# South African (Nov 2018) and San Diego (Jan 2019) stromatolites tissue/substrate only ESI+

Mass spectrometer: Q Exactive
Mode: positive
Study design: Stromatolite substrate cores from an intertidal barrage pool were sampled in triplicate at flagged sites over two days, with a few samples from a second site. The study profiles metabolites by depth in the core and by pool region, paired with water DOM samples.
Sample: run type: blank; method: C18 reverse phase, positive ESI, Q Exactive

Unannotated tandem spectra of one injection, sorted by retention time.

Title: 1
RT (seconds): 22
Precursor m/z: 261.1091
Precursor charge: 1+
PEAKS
90.9766; 16
173.9889; 5
243.0998; 3
261.1089; 100

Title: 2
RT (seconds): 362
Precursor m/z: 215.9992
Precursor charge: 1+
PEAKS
87.9770; 100
124.0151; 3
138.8429; 3
173.9885; 70
175.0975; 4
176.1060; 3

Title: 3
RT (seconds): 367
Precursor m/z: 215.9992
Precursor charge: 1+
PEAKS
87.9770; 100
173.9884; 62

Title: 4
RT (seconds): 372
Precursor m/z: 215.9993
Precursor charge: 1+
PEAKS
87.9770; 100
121.1009; 2
134.0711; 3
173.9884; 62

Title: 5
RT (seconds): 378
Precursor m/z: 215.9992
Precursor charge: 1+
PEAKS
87.9770; 100
173.9884; 69
174.1019; 2
175.0981; 3
199.0973; 2

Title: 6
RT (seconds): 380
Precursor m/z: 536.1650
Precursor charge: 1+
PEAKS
91.0574; 11
149.0447; 15
167.0552; 29
221.0833; 2
223.0633; 4
225.0430; 4
239.0948; 7
281.0508; 10
283.0308; 6
299.0614; 100
344.9760; 14
359.0273; 9
415.0353; 11
503.1074; 4

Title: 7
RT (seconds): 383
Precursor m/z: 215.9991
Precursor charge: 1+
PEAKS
87.9770; 100
123.0802; 3
173.9885; 68

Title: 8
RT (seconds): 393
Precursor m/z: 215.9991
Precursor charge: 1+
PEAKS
87.9770; 100
173.9884; 66

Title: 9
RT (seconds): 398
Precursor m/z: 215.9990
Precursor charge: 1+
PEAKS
87.9770; 100
173.9884; 67
175.0979; 3

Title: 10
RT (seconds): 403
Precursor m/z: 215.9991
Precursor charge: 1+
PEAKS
87.9770; 100
173.9884; 65

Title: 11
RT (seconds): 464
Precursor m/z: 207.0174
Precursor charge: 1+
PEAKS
115.9640; 100
116.9717; 6
133.9745; 24
148.0867; 4
149.0706; 3
156.9904; 6
165.1133; 7
165.9908; 10
166.0975; 2
184.0013; 14
190.0970; 3
